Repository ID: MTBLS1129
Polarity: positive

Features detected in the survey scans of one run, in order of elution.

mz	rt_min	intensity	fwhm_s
304.160	0.54	4.5e3	2
324.058	0.55	2.0e4	2
247.044	0.55	1.6e4	3
203.144	0.55	1.5e4	2
192.159	0.55	5.5e3	2
201.007	0.55	4.0e4	2
237.027	0.55	3.9e4	2
110.013	0.55	3.7e4	2
226.961	0.55	3.2e4	3
152.002	0.55	3.2e4	2
170.012	0.55	2.9e4	3
110.975	0.55	2.7e4	3
128.986	0.55	2.1e4	2
136.023	0.55	2.0e4	3
309.049	0.55	1.9e4	2
119.019	0.55	1.7e4	2
173.011	0.55	9.1e3	2
154.035	0.55	7.7e3	3
244.971	0.55	5.9e3	3
146.996	0.55	4.7e3	2
210.982	0.55	4.5e3	3
113.963	0.56	3.1e4	174
277.032	0.56	1.0e4	3
297.013	0.56	6.3e3	2
206.032	0.56	5.5e3	3
267.979	0.56	4.7e3	2
377.026	0.56	4.7e3	2
365.005	0.56	4.5e3	2
185.028	0.56	4.2e3	3
188.022	0.56	2.5e4	3
346.997	0.56	1.9e4	3
290.135	0.56	5.3e3	3
167.509	0.56	4.5e3	3
183.006	0.56	4.2e3	3
158.504	0.57	5.1e3	3
150.059	0.57	4.4e4	2
302.969	0.57	8.7e3	4
96.044	0.57	7.1e3	2
249.046	0.57	5.1e3	4
265.023	0.59	3.7e4	4
324.044	0.59	1.3e4	2
283.034	0.59	4.4e3	4
439.007	0.59	4.2e3	3
110.034	0.60	4.2e4	2
193.003	0.60	2.9e4	3
272.967	0.60	2.6e4	3
409.001	0.60	2.6e4	2
311.030	0.60	2.5e4	2
156.020	0.60	1.3e4	2
300.006	0.60	8.9e3	2
401.061	0.60	7.1e3	3
288.029	0.60	7.0e3	2
341.057	0.60	6.3e3	2
292.000	0.60	6.2e3	2
138.671	0.60	6.1e3	2
94.040	0.60	6.0e3	3
216.017	0.60	5.0e3	3
357.036	0.60	3.1e4	2
205.020	0.60	2.5e4	3
374.025	0.60	2.4e4	2
237.989	0.60	2.1e4	3
295.064	0.60	1.4e4	3
117.518	0.60	1.1e4	3
120.018	0.60	1.1e4	3
108.513	0.60	8.0e3	3
239.006	0.60	7.6e3	3
87.999	0.60	5.1e3	3
327.000	0.60	4.3e3	2
499.028	0.61	9.1e3	3
239.009	0.61	6.6e3	3
404.014	0.63	8.6e3	10
258.946	0.63	5.6e3	6
128.950	0.63	1.7e4	211
404.018	0.63	9.1e3	4
347.023	0.63	7.7e3	9
213.014	0.63	5.5e3	3
258.943	0.63	5.5e3	4
229.152	0.64	6.9e3	4
298.040	0.65	5.3e3	4
218.980	0.65	5.0e3	6
282.119	0.67	1.4e4	3
150.077	0.67	4.8e3	3
405.208	0.67	1.5e4	3
247.041	0.67	5.6e3	12
370.050	0.68	5.6e3	4
167.996	0.68	5.6e3	4
278.020	0.68	5.0e3	3
236.992	0.68	3.3e4	3
130.050	0.68	3.3e4	4
223.032	0.68	1.1e4	3
232.013	0.68	1.0e4	2
273.038	0.68	7.3e3	4
258.031	0.68	7.0e3	3
84.044	0.68	5.7e3	4
320.028	0.68	5.4e3	3
209.021	0.68	5.0e3	3
136.061	0.69	3.3e4	4
250.093	0.69	1.1e4	5
269.529	0.69	9.5e3	2
202.517	0.69	8.6e3	5
125.515	0.69	4.8e3	4
198.023	0.69	4.2e3	3
241.153	0.70	8.3e3	5
229.976	0.70	4.5e3	5
211.521	0.70	4.8e3	7
112.978	0.72	4.2e3	8
422.025	0.73	5.3e3	10
218.977	0.73	5.2e3	3
227.066	0.73	9.4e3	6
281.086	0.74	8.9e3	4
248.149	0.75	4.0e4	6
273.955	0.75	5.9e3	6
255.945	0.75	4.8e3	6
185.022	0.75	4.1e3	9
203.034	0.77	5.8e3	5
118.121	0.78	5.6e3	14
206.045	0.79	6.0e3	6
206.048	0.79	6.8e3	6
249.052	0.81	7.4e3	4
291.988	0.81	6.0e3	11
213.510	0.82	4.4e3	7
180.539	0.82	6.4e3	7
135.028	0.82	5.8e3	9
347.035	0.83	1.1e4	4
181.025	0.83	5.7e3	4
386.045	0.83	5.0e3	6
171.534	0.83	3.4e4	6
364.064	0.83	2.0e4	7
380.994	0.83	1.1e4	7
203.007	0.83	1.0e4	3
402.011	0.83	6.1e3	10
412.981	0.83	6.0e3	7
495.030	0.83	5.8e3	5
388.067	0.83	4.9e3	7
133.048	0.83	4.5e3	6
196.986	0.84	1.0e4	6
323.543	0.84	7.8e3	5
345.000	0.84	4.6e3	6
306.026	0.84	4.4e3	4
264.051	0.84	2.5e4	5
162.528	0.84	2.4e4	6
313.051	0.84	2.3e4	6
346.018	0.84	1.3e4	7
192.007	0.84	1.3e4	6
405.056	0.84	1.3e4	4
347.038	0.84	1.3e4	6
210.017	0.84	1.2e4	7
573.099	0.84	8.8e3	4
151.022	0.84	5.0e3	4
590.088	0.84	4.7e3	4
395.050	0.84	4.6e3	5
283.024	0.85	1.3e4	6
399.001	0.85	4.4e3	5
464.095	0.85	1.1e4	3
527.093	0.85	4.6e3	4
251.084	0.85	4.5e3	7
95.049	0.87	2.8e4	4
91.054	0.87	2.6e4	4
204.061	0.87	8.4e3	4
118.064	0.87	8.2e3	3
121.064	0.87	7.5e3	4
266.033	0.87	2.3e4	5
317.997	0.87	6.5e3	4
220.026	0.88	4.4e3	5
360.019	0.90	6.0e3	7
344.057	0.91	6.3e3	6
360.024	0.91	5.1e3	3
189.006	0.92	1.6e4	3
322.075	0.92	6.4e3	5
173.028	0.92	4.7e3	3
132.100	0.92	2.2e4	3
216.053	0.92	1.9e4	3
180.515	0.92	4.6e3	4
86.096	0.93	2.0e4	3
279.092	0.93	7.8e3	34
118.122	0.96	5.6e3	6
232.927	0.96	4.9e3	9
273.951	0.97	9.0e3	3
255.945	0.97	6.7e3	4
231.904	0.97	4.2e3	2
176.037	0.98	1.5e4	4
319.152	1.00	9.9e3	3
200.076	1.00	6.4e3	4
275.090	1.00	5.9e3	4
364.138	1.00	4.7e3	2
268.020	1.00	4.3e3	3
86.096	1.01	3.4e4	2
347.148	1.01	1.2e4	3
301.142	1.01	1.2e4	3
432.234	1.01	9.9e3	3
234.062	1.01	8.4e3	4
233.043	1.01	7.4e3	2
300.005	1.01	7.0e3	4
470.182	1.01	6.9e3	2
241.981	1.02	4.0e4	2
316.055	1.02	3.9e4	1
88.952	1.02	2.8e4	1
141.000	1.02	2.2e4	1
77.038	1.02	2.0e4	1
198.941	1.02	1.7e4	1
299.046	1.02	1.4e4	2
88.021	1.02	1.2e4	2
220.874	1.02	1.1e4	2
350.836	1.02	9.9e3	2
91.053	1.02	9.5e3	1
368.844	1.02	7.4e3	2
170.064	1.03	5.4e3	6
385.127	1.04	1.0e4	7
231.904	1.05	4.6e3	3
307.083	1.05	2.5e4	4
326.056	1.05	9.7e3	4
139.018	1.08	6.0e3	7
162.007	1.09	4.5e3	5
272.933	1.09	4.2e3	9
130.966	1.10	1.5e4	78
159.968	1.10	1.0e4	76
165.046	1.10	7.3e3	179
158.027	1.12	2.8e4	209
231.904	1.12	5.0e3	3
158.961	1.13	7.5e3	25
139.986	1.13	5.2e3	132
291.097	1.13	4.7e3	6
141.958	1.14	3.0e4	77
218.151	1.16	1.0e4	8
239.966	1.16	4.2e3	10
257.979	1.17	6.2e3	4
126.990	1.17	4.4e3	47
215.092	1.18	7.6e3	124
218.977	1.18	4.8e3	7
154.989	1.19	5.8e3	53
112.005	1.20	4.7e3	68
185.022	1.20	5.8e3	12
110.008	1.25	2.9e4	77
136.061	1.26	1.5e4	5
218.151	1.26	1.2e4	4
268.103	1.27	2.9e4	5
218.974	1.27	4.6e3	8
290.085	1.27	8.0e3	5
218.148	1.28	1.2e4	2
111.009	1.28	4.7e3	73
348.069	1.29	1.3e4	6
273.951	1.29	1.2e4	4
279.092	1.31	6.3e3	19
249.052	1.31	5.0e3	5
176.554	1.31	4.4e3	49
255.945	1.35	8.3e3	3
257.975	1.35	7.0e3	12
185.113	1.35	6.7e3	13
154.990	1.37	5.7e3	27
255.942	1.37	9.0e3	23
236.995	1.38	4.4e3	5
236.070	1.39	3.3e4	27
218.151	1.39	1.3e4	10
272.933	1.39	5.0e3	33
162.006	1.39	4.6e3	19
218.974	1.39	5.0e3	8
185.022	1.41	5.8e3	7
231.907	1.42	5.6e3	4
354.041	1.44	4.2e3	2
135.028	1.46	4.3e3	5
306.080	1.47	1.6e4	7
322.055	1.47	5.7e3	6
153.058	1.47	4.8e3	6
574.161	1.48	1.1e4	5
309.042	1.48	7.9e3	9
388.038	1.48	5.6e3	7
284.095	1.48	1.3e4	4
269.086	1.48	8.8e3	6
412.076	1.48	7.2e3	7
229.152	1.48	6.2e3	6
353.038	1.49	4.4e4	6
220.999	1.49	3.0e4	6
559.392	1.49	1.4e4	3
429.066	1.49	7.2e3	7
337.061	1.49	4.8e3	5
371.049	1.49	1.4e4	7
193.002	1.49	8.0e3	6
237.989	1.49	6.8e3	5
370.028	1.49	6.5e3	7
154.021	1.49	5.9e3	7
482.996	1.49	5.2e3	6
638.109	1.49	4.6e3	5
222.040	1.49	4.2e3	4
119.034	1.50	1.3e4	6
205.020	1.50	4.9e3	6
159.027	1.50	1.8e4	9
191.023	1.52	3.8e4	2
316.055	1.52	3.3e4	2
88.952	1.52	2.2e4	1
88.022	1.52	1.3e4	2
198.940	1.52	1.3e4	1
77.038	1.52	1.3e4	1
188.918	1.52	1.1e4	2
220.875	1.52	8.0e3	2
231.907	1.52	7.8e3	21
601.096	1.52	7.1e3	2
350.831	1.52	6.5e3	3
368.845	1.52	5.4e3	2
280.095	1.52	4.8e3	2
255.942	1.53	8.4e3	3
218.974	1.55	4.6e3	2
272.936	1.56	5.0e3	3
162.007	1.56	4.5e3	17
236.999	1.60	4.1e3	4
218.974	1.60	4.4e3	2
185.114	1.64	5.7e3	7
173.078	1.67	2.9e4	5
162.007	1.67	4.9e3	14
220.023	1.68	7.5e3	12
218.151	1.68	1.1e4	21
203.034	1.72	1.1e4	49
290.945	1.72	8.9e3	51
195.964	1.72	5.0e3	21
272.933	1.73	4.6e3	3
128.019	1.74	2.3e4	72
273.955	1.74	1.4e4	52
118.122	1.74	1.0e4	49
257.975	1.74	7.7e3	16
187.055	1.74	6.3e3	51
220.023	1.74	7.4e3	8
158.961	1.74	7.3e3	11
272.936	1.74	5.4e3	7
255.942	1.75	8.6e3	3
291.062	1.76	9.8e3	3
134.117	1.77	1.3e4	8
334.027	1.77	7.9e3	3
275.077	1.78	1.4e4	2
123.053	1.78	9.2e3	2
79.018	1.78	8.4e3	52
293.075	1.78	5.8e3	4
309.166	1.79	7.2e3	3
328.139	1.79	6.1e3	2
257.979	1.79	6.9e3	7
160.986	1.81	1.5e4	53
255.945	1.82	9.2e3	8
297.105	1.82	6.6e3	3
126.990	1.83	4.3e3	17
192.066	1.84	2.1e4	3
209.091	1.84	1.2e4	3
146.060	1.84	1.1e4	3
272.936	1.84	5.2e3	5
174.053	1.84	4.9e3	4
321.109	1.85	7.6e3	2
136.073	1.85	5.9e3	2
603.259	1.85	5.9e3	3
167.012	1.85	1.0e4	52
467.576	1.86	4.3e3	2
334.519	1.87	2.2e4	2
668.029	1.87	1.9e4	2
338.048	1.87	1.3e4	2
652.059	1.87	8.8e3	2
383.010	1.87	7.4e3	2
346.035	1.87	4.7e4	2
542.067	1.87	4.4e4	2
355.040	1.87	4.2e4	2
327.059	1.87	3.4e4	2
653.109	1.87	3.3e4	2
136.062	1.87	2.5e4	2
278.071	1.87	1.3e4	1
388.014	1.87	1.0e4	2
397.013	1.87	8.2e3	2
330.058	1.87	7.6e3	3
280.674	1.87	7.2e3	2
347.046	1.87	6.2e3	2
374.008	1.87	5.6e3	1
257.351	1.87	4.8e3	3
560.339	1.87	4.4e3	2
380.021	1.87	4.1e3	2
112.050	1.88	4.5e4	3
420.081	1.88	6.3e3	2
669.105	1.88	4.5e4	2
556.003	1.88	1.5e4	2
335.057	1.88	1.5e4	2
153.041	1.88	1.4e4	2
518.053	1.88	1.2e4	2
354.530	1.88	1.0e4	2
363.034	1.88	9.2e3	2
307.062	1.88	7.5e3	1
324.059	1.88	6.8e3	3
396.005	1.88	5.7e3	2
405.011	1.88	5.3e3	3
574.014	1.88	4.7e3	2
373.003	1.88	4.5e3	3
318.166	1.88	4.5e3	2
558.058	1.88	4.5e3	2
135.029	1.88	4.3e3	2
707.050	1.89	6.4e3	2
490.571	1.89	5.7e3	2
332.706	1.89	4.1e3	2
479.580	1.89	4.1e4	2
263.068	1.89	2.6e4	3
498.553	1.89	2.0e4	2
506.549	1.89	6.9e3	3
517.528	1.89	6.7e3	2
462.009	1.89	5.7e3	2
310.174	1.90	1.3e4	6
487.039	1.90	1.0e4	2
487.575	1.90	9.1e3	3
468.064	1.90	7.7e3	3
388.505	1.90	5.2e3	3
